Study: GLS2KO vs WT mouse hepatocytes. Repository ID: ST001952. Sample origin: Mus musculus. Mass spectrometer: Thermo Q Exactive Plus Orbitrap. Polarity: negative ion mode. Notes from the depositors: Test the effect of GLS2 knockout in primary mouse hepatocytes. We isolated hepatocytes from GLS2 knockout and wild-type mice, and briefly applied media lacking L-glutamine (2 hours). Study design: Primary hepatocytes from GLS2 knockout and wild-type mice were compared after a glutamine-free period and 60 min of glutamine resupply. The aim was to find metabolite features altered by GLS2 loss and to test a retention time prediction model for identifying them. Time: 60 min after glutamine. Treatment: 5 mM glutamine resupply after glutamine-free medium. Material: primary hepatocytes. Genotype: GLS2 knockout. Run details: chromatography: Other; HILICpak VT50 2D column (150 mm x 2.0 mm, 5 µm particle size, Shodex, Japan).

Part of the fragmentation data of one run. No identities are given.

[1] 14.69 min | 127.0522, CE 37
(126.9051,1000)
(127.0484,6)

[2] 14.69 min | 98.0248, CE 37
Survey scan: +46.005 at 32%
(56.3105,243)
(56.7386,230)
(58.8864,245)
(66.5563,210)
(70.2400,222)
(76.2562,202)
(77.9750,461)
(84.6383,206)
(98.0247,1000)

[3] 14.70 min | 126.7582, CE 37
(126.9050,1000)
(127.0522,5)

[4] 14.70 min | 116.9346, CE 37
(73.0295,547)
(90.0099,264)
(116.9348,1000)

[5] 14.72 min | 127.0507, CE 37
(126.9050,1000)
(127.0495,6)

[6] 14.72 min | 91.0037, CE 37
(50.0034,1000)
(72.9238,810)

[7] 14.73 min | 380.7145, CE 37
(126.9051,1000)
(380.7151,117)

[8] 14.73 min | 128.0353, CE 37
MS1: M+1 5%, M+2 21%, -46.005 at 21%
(55.1017,47)
(72.3601,99)
(77.5001,54)
(79.1596,40)
(83.2504,49)
(93.1034,47)
(128.0356,1000)

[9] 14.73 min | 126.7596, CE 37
(126.9051,1000)
(127.0488,6)

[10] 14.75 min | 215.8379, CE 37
(126.9051,466)
(182.1534,15)
(201.0944,18)
(215.8380,1000)

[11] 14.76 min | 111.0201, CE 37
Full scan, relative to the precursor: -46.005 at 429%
(52.9628,257)
(57.7810,289)
(64.0191,389)
(72.6408,411)
(111.0196,1000)

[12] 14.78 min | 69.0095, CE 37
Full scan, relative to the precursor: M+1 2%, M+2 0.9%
(50.2259,34)
(51.0066,41)
(53.2326,29)
(55.2966,27)
(58.0371,31)
(69.0094,1000)

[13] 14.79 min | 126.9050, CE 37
(126.9052,1000)

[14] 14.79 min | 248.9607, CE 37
(98.9492,1000)
(112.9862,37)
(126.9052,111)

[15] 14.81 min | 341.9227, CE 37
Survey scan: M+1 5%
(126.9051,1000)

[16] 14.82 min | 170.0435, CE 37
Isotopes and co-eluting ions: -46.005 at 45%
(52.1281,60)
(58.5778,58)
(81.5428,55)
(91.3016,49)
(102.0561,1000)
(122.3748,54)
(144.7451,52)

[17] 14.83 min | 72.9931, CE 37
(51.7707,172)
(66.5160,194)
(67.1871,205)
(72.9930,1000)

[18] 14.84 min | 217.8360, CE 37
(54.0749,42)
(126.9052,682)
(147.8337,36)
(217.8364,1000)

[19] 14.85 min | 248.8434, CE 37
(98.9491,1000)
(112.9858,36)
(126.9052,124)
(248.8439,170)

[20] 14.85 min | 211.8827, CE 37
(61.9884,33)
(72.1057,48)
(81.0799,30)
(126.9049,1000)
(211.8833,110)

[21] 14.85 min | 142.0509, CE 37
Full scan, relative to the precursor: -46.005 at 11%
(50.9852,953)
(54.8504,802)
(67.2916,799)
(81.2561,936)
(112.9800,871)
(135.7086,1000)

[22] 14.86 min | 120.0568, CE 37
(55.3606,43)
(72.5521,83)
(120.0569,1000)

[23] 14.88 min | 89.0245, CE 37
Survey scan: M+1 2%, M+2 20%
(53.3685,66)
(70.9901,441)
(73.9938,62)
(89.0244,1000)

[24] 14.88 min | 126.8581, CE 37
(126.9051,1000)
(127.0494,8)

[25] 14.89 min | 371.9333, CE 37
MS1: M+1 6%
(126.9052,1000)

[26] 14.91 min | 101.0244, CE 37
(84.9513,1000)

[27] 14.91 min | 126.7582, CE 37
(126.9052,1000)
(127.0516,8)

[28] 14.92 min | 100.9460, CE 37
(84.9513,42)
(100.9461,1000)

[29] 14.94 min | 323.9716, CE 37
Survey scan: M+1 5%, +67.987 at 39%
(92.9316,34)
(111.9743,30)
(126.9050,1000)
(165.8906,41)
(251.9504,51)

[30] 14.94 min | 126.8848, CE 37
(126.9051,1000)
(127.0490,6)

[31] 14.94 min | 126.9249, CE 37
(126.9052,1000)
(127.0497,9)

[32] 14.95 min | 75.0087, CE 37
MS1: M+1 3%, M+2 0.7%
(72.9932,67)
(75.0088,1000)

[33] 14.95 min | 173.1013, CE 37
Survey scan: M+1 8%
(75.0090,636)
(85.0299,591)
(86.0331,846)
(112.8718,386)
(134.1368,411)
(173.1015,1000)

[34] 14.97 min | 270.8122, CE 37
(126.9051,1000)

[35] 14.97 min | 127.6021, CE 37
(50.1925,892)
(61.7190,845)
(70.7860,849)
(72.0772,1000)
(77.6780,911)
(82.5005,847)
(91.4446,870)

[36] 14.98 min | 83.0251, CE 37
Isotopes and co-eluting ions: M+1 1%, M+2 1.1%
(65.3343,14)
(65.7055,15)
(83.0253,1000)

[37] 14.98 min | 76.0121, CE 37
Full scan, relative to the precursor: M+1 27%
(52.2389,86)
(72.5708,102)
(76.0122,1000)

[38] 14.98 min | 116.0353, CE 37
(51.9025,74)
(65.0146,80)
(89.0146,1000)

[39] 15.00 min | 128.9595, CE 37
(54.0443,557)
(71.3993,579)
(72.4663,1000)
(77.2362,472)
(77.4317,473)
(80.2882,519)
(98.4899,679)

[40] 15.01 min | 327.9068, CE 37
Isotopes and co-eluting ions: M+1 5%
(126.9051,1000)

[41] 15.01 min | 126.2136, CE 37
(59.0361,913)
(66.2106,1000)
(68.0936,801)
(72.2347,898)

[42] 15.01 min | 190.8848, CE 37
(50.0357,23)
(100.0710,27)
(120.0919,26)
(174.8898,365)
(190.8848,1000)

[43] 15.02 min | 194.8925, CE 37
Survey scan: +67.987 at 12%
(126.9051,1000)
(194.8922,43)

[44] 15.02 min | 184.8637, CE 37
(126.9052,1000)
(184.8640,438)

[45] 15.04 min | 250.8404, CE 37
(71.0297,60)
(100.9461,1000)
(126.9050,110)
(250.8402,198)

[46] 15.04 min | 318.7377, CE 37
(54.0540,33)
(126.9055,80)
(144.0670,33)
(213.1585,36)
(318.7378,1000)

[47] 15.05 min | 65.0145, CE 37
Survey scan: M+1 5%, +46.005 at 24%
(64.0066,68)
(65.0145,1000)

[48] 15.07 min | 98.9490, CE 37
(71.0358,7)
(82.9543,40)
(98.9491,1000)

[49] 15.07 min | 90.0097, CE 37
(65.0358,122)
(73.0004,128)
(79.0894,146)
(87.9012,127)
(90.0098,1000)

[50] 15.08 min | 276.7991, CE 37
(126.9051,1000)
(276.7995,855)

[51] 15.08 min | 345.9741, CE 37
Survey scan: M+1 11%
(50.5742,185)
(51.8076,175)
(100.9459,1000)
(106.0651,200)
(137.0095,207)
(216.4447,166)
(236.4400,224)

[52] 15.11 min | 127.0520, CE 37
(126.9050,1000)

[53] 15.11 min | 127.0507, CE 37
(126.9052,1000)

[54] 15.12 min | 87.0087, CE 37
(57.6819,523)
(72.3519,1000)
(77.8901,613)
(81.3600,585)

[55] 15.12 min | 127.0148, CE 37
(126.9051,1000)

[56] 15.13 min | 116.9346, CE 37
(73.0296,700)
(73.9508,59)
(90.0096,326)
(116.9346,1000)

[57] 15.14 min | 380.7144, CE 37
(126.9050,1000)
(380.7147,119)

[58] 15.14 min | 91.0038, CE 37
(50.0033,976)
(80.6341,1000)

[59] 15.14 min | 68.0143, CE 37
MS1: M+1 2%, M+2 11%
(50.0034,795)
(65.9986,36)
(68.0143,1000)

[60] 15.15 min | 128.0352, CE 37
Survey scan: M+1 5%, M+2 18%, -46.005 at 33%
(50.4461,68)
(55.5518,64)
(62.7368,74)
(65.2147,72)
(70.9154,62)
(72.3553,98)
(73.2771,69)
(88.9826,67)
(104.4678,69)
(128.0354,1000)

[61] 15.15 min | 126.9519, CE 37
(126.9051,1000)
(127.0482,7)

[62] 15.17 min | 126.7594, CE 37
(126.9050,1000)
(127.0490,6)

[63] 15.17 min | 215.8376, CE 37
(57.9499,16)
(60.4761,16)
(72.7341,20)
(75.6953,16)
(82.6762,16)
(91.8242,18)
(126.9053,474)
(215.8380,1000)

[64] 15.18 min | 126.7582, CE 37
(126.9051,1000)

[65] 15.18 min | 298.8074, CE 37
(126.9050,1000)
(136.0096,144)
(141.0361,151)
(252.2404,149)

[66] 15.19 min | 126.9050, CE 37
(126.9051,1000)
(127.0488,5)

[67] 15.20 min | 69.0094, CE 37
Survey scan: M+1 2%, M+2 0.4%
(51.0067,71)
(69.0096,1000)

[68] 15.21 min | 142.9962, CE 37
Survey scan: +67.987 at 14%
(59.0136,82)
(70.9800,63)
(75.0087,1000)
(116.0256,99)

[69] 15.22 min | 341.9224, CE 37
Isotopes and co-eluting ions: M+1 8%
(126.9051,1000)

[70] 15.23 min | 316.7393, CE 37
(72.3752,27)
(82.7542,17)
(112.9859,174)
(126.9052,210)
(131.5390,14)
(316.7396,1000)

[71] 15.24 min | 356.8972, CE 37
(126.9051,1000)
(182.0452,31)

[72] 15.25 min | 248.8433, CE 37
(98.9491,1000)
(112.9857,54)
(126.9051,108)
(248.8434,184)

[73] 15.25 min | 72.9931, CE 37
(71.6497,815)
(72.8164,404)
(72.9932,1000)

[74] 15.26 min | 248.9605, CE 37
(98.9490,1000)
(112.9857,50)
(126.9050,84)

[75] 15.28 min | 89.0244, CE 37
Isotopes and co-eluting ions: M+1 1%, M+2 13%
(63.8646,66)
(73.0395,66)
(81.0321,58)
(85.2998,57)
(89.0245,1000)

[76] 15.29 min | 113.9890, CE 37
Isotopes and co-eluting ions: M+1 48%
(51.4984,876)
(61.8024,947)
(61.9058,934)
(69.8469,1000)

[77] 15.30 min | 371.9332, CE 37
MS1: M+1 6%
(126.9050,1000)

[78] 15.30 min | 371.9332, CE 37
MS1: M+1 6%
(126.9051,1000)

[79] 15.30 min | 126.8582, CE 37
(126.9051,1000)
(127.0514,6)

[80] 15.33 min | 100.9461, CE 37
(84.9512,41)
(100.9462,1000)

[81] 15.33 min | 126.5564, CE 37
(126.9051,1000)
(127.0512,7)

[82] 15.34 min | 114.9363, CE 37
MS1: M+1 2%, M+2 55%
(59.7844,29)
(65.1349,25)
(73.0408,30)
(101.3687,28)
(114.9364,1000)

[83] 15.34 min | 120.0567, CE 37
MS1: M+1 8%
(60.9261,48)
(65.0147,50)
(120.0566,1000)

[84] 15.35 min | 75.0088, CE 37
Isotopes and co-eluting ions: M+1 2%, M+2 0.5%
(72.9931,70)
(75.0088,1000)

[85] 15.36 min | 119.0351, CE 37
(59.0346,134)
(65.0143,275)
(72.9930,248)
(75.0084,149)
(119.0360,1000)

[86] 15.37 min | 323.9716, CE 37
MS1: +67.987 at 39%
(57.5636,35)
(72.5007,43)
(88.5147,32)
(94.6409,35)
(102.0564,42)
(126.9051,1000)
(251.9510,49)

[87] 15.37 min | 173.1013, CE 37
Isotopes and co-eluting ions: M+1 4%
(75.0088,1000)
(85.0296,261)
(86.0331,210)
(173.1024,343)

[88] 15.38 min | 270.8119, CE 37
(126.9052,1000)

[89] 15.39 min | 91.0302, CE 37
(77.3059,109)
(81.0792,96)
(91.0302,1000)

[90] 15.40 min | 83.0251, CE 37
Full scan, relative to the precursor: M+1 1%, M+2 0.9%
(71.8954,17)
(72.3558,34)
(77.7284,19)
(83.0251,1000)

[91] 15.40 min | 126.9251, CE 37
(126.9051,1000)
